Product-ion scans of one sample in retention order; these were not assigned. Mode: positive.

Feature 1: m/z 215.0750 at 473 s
SMALL (0-20%): 128.0601,128.0674,189.0710,143.0853,175.0539,201.0844,156.0897
LARGE (20-100%): 200.0848,185.0632,215.0763

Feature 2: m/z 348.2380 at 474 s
SMALL (0-20%): 265.1850,334.2460,278.1925,334.2598,266.1744,266.1877,124.1267,109.0771,161.1391
LARGE (20-100%): 333.2469

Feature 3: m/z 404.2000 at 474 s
SMALL (0-20%): 264.1356,231.1001,267.1607,204.1095,147.1180,207.1399
LARGE (20-100%): 263.1281,203.1072,235.1346,175.1118

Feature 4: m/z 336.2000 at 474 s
LARGE (20-100%): 293.1793,300.1824,211.1423,266.2051,239.1708,133.1017,295.1423,223.0491,139.1172,329.2171

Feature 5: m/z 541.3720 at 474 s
SMALL (0-20%): 355.0831,523.4513,485.2565,59.0527,149.0238,171.0961
LARGE (20-100%): 117.0947,117.0877,267.1470,118.0947

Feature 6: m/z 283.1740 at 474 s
SMALL (0-20%): 133.0621,213.1324,133.0718,145.1020,187.1108,240.1732,109.1040,157.1067,145.0636
LARGE (20-100%): 283.1704

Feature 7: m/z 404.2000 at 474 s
SMALL (0-20%): 175.1137,264.1290,267.1593,204.1086,207.1357,236.1378
LARGE (20-100%): 263.1284,203.1075,235.1333,231.1026

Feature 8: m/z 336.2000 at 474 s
LARGE (20-100%): 69.0779,328.7223,293.1791,318.2735,119.0897,173.1317,231.1684,254.1961,329.2202,225.0886

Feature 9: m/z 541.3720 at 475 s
SMALL (0-20%): 175.1333,177.1190,413.1334,59.0494,442.2015,231.0982
LARGE (20-100%): 117.0944,189.0590,59.0532,118.0953

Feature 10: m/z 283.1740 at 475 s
SMALL (0-20%): 133.0685,187.1130,131.0469,133.0606,175.0795,183.1234,109.1042,131.0539,145.1022
LARGE (20-100%): 283.1712

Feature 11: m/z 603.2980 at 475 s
SMALL (0-20%): 306.1765,413.1262,207.0640,207.0738,149.0252,355.0918,294.1898,277.0689,215.0931
LARGE (20-100%): 305.1718

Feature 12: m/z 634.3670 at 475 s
SMALL (0-20%): 322.2159,321.1565,321.1388,322.2334,322.1461,338.1183,305.1931,305.1810,345.1920
LARGE (20-100%): 337.1223

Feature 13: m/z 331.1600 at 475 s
SMALL (0-20%): 175.0764,183.0795,129.0748,267.1795,190.0948,229.0858,285.1831
LARGE (20-100%): 189.0933,188.1528,211.1160

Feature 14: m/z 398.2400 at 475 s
SMALL (0-20%): 300.1681,380.2202,357.1073,211.0744,354.1981,381.2902,161.1326
LARGE (20-100%): 100.1127,299.1622,299.1754

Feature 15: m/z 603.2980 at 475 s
SMALL (0-20%): 306.1770,207.0662,413.1230,215.0913
LARGE (20-100%): 305.1724

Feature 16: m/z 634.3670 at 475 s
SMALL (0-20%): 335.1668,323.2237,337.2082,338.1322,305.1679,337.1990,466.0619
LARGE (20-100%): 337.1195,321.1482,322.2153

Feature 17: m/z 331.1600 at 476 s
SMALL (0-20%): 227.1076,267.1713,295.1714,171.0783,267.1810,145.1074,314.1790,217.1238
LARGE (20-100%): 189.0912,303.0661

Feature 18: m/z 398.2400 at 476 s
SMALL (0-20%): 300.1680,213.0641,308.1726,358.1206,323.2443,83.0847,181.1238
LARGE (20-100%): 299.1631,100.1149,100.1082

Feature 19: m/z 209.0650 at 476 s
SMALL (0-20%): 181.0645,207.0812,107.0837
LARGE (20-100%): 194.0720,166.0781,165.0707,152.0674,193.0607,167.0833,165.0814

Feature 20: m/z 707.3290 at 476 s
SMALL (0-20%): 410.1898,322.1537,364.2609,365.2679,378.7001
LARGE (20-100%): 409.1827,321.1467

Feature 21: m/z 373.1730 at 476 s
SMALL (0-20%): 325.1775,287.1309,284.1779,247.0949,279.1782,193.1445,197.1334
LARGE (20-100%): 359.2238,201.0929,343.1928

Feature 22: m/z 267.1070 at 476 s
SMALL (0-20%): 234.1065,207.1126,208.1289,250.1303,211.1160,191.0829
LARGE (20-100%): 206.1097,221.1347,249.1293,207.1207

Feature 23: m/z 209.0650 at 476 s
LARGE (20-100%): 165.0703,194.1070,194.0694,193.0642,194.0787,166.0752,84.9685,84.9599,192.0832,181.0983

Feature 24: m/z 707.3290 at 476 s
SMALL (0-20%): 364.2627,410.1912,410.1756,365.2821,377.1711,322.1505,409.1506
LARGE (20-100%): 409.1817,321.1483

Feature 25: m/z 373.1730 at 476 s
SMALL (0-20%): 287.1317,201.0979,325.1805,157.1005,284.1827,247.0940,254.2473
LARGE (20-100%): 359.2258,343.1892,201.0896

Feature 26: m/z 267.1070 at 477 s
SMALL (0-20%): 193.1085,221.1476,132.0231,208.1277,234.1018
LARGE (20-100%): 206.1104,207.1175,249.1321,211.1150,221.1326

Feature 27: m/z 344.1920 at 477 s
SMALL (0-20%): 327.2159,258.1513,270.1524,308.1981,265.1588,266.1687,256.1355,183.1196,230.1165
LARGE (20-100%): 326.2120

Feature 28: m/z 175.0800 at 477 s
LARGE (20-100%): 145.0674,91.0539,105.0694,142.0779,141.0712,150.0455,93.0704,160.0905,131.0849,159.0767

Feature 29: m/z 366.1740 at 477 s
LARGE (20-100%): 325.1704,125.0013,252.0751,167.0451,239.0320,265.1120,325.1863,207.1028,237.1353,203.1002

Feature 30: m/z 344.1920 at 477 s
SMALL (0-20%): 327.2169,270.1499,258.1495,308.1993,265.1623,169.0999,256.1284,197.0989,299.1645
LARGE (20-100%): 326.2130

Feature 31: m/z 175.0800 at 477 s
LARGE (20-100%): 145.0648,91.0531,150.0491,117.0713,141.0704,142.0829,115.0554,105.0708,105.0764,146.0647

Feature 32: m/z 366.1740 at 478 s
SMALL (0-20%): 109.0712,190.1377,310.1359,235.1483,123.1225,289.1978
LARGE (20-100%): 325.1700,366.1730,209.1355,323.1284

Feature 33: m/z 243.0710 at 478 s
LARGE (20-100%): 179.0853,225.0916,178.0777,213.0929,207.0823,141.0720,154.0779,197.0959,169.1008,182.0730

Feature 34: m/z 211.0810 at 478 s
SMALL (0-20%): 167.0868,178.0798,193.0991,153.0645,168.0889,181.0657
LARGE (20-100%): 196.0889,153.0703,197.0997,155.0838

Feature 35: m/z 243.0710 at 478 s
SMALL (0-20%): 153.0729
LARGE (20-100%): 179.0856,178.0787,213.0911,225.0899,154.0776,207.0807,169.1050,141.0690,182.0737

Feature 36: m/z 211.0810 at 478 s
SMALL (0-20%): 197.0980,167.0866,181.0678,193.1114
LARGE (20-100%): 196.0883,168.0948,193.1004,153.0673,155.0838,196.1016

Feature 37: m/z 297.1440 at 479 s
LARGE (20-100%): 177.1286,205.1247,223.1186,211.1133,280.1677,297.1473,241.1232,121.1017,279.1735,177.1212

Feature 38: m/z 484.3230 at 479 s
SMALL (0-20%): 210.1441,266.2504,296.1849,211.1077,296.1718,302.2250,293.2146,379.9940,466.3011
LARGE (20-100%): 101.0602

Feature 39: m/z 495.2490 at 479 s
LARGE (20-100%): 387.2153,407.6896,388.2163,123.0820,141.1167,477.3632,244.0997,255.1716,117.0747,226.0401

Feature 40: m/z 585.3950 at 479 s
SMALL (0-20%): 545.2674,265.1147,149.0210,267.1342,207.0799
LARGE (20-100%): 207.0642,213.0788,419.1297,213.0712,117.0876

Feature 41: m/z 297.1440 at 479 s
LARGE (20-100%): 280.1708,177.1285,186.0913,227.1057,224.1116,121.1014,255.1721,205.1202,172.0738,159.1216

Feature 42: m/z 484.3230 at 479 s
SMALL (0-20%): 212.1131,233.1498,200.1207,296.1707,302.2250,117.0883,236.1297,359.1932
LARGE (20-100%): 101.0587,101.0635

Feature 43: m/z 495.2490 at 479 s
LARGE (20-100%): 387.2166,247.2139,309.1583,444.1245,455.2502,388.2397,238.1385,310.1726,194.1558,207.0624

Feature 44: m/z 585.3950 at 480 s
SMALL (0-20%): 213.0837,575.8531,419.1295,149.0334,360.6975
LARGE (20-100%): 213.0730,207.0617,175.1342,117.0918,207.0704

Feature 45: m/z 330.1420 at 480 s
SMALL (0-20%): 227.1071,215.1045,206.1300,178.1310,213.0925,228.1121,268.1422,177.1307,200.0854
LARGE (20-100%): 214.0989

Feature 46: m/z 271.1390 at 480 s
SMALL (0-20%): 203.1072,189.0919,133.0625,156.0969
LARGE (20-100%): 161.0619,175.0768,171.1177,157.1023,131.0853,215.1094

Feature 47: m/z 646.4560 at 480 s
SMALL (0-20%): 233.1727,117.0969,207.0594,133.0921,646.4576,523.1554
LARGE (20-100%): 601.1186,335.1623,175.1329,117.0906

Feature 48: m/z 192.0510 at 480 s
SMALL (0-20%): 178.0809,152.0586,150.0471,68.9839,110.0105,150.0882,190.0805,178.0681
LARGE (20-100%): 151.0535,165.0695

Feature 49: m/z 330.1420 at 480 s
SMALL (0-20%): 215.1012,177.1268,206.1272,215.1231,213.0896,178.1337,283.1688,215.1122
LARGE (20-100%): 214.0988,227.1059

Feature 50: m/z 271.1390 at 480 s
SMALL (0-20%): 131.0832,189.0936,215.1060,133.0657,228.1830
LARGE (20-100%): 175.0760,161.0590,171.1182,157.1028,161.0692

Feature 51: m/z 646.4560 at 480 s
SMALL (0-20%): 629.4352
LARGE (20-100%): 601.1320,117.0944,175.1299,175.1380,601.1096,335.1605,117.0858,173.1286,233.1698

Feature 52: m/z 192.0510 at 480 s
SMALL (0-20%): 152.0585,165.0670,166.0641,68.9837,110.0154,152.0671,155.0995
LARGE (20-100%): 151.0603,151.0508,178.0781

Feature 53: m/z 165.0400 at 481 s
SMALL (0-20%): 125.0724,77.0439,115.0519,139.0463,141.0559
LARGE (20-100%): 140.0497,139.0564,163.0520,140.0701,140.0618

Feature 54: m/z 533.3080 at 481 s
LARGE (20-100%): 367.1445,406.3075,373.1556,311.1538,279.0765,516.3181,452.1317,442.1945,290.9812,449.1707

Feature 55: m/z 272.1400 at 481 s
LARGE (20-100%): 215.1674,149.0591,222.1022,202.0866,175.0771,258.1250,108.0271,254.1204,187.0729,242.1301

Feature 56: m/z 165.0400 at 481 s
SMALL (0-20%): 163.0496,149.0882,123.0795,163.0429,140.0579,93.0686,123.0597,151.0292
LARGE (20-100%): 139.0594,139.0511

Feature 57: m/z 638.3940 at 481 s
LARGE (20-100%): 638.4011,207.0690,511.2494,459.2711,621.3536,273.2105,481.4113,207.0603,188.0975,251.2586

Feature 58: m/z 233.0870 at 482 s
LARGE (20-100%): 91.0493,149.1012,219.0826,91.0585,121.1070,217.1041,218.0963,109.0669,72.0396,117.0757

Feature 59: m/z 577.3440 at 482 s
LARGE (20-100%): 378.1966,446.2909,200.1139,435.2245,207.0632,149.0203,466.1936,355.0760,451.2229,536.1996

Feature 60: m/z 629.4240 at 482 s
LARGE (20-100%): 353.1695,117.0914,175.1370,629.4157,165.1186,235.0935,117.1004,265.1118,133.0928,158.9084

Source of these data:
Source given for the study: cover crops
Preparation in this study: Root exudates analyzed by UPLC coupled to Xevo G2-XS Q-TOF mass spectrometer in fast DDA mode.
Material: root exudate
Data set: CoverCrop RootExudates LCMS/MS DDA
MassIVE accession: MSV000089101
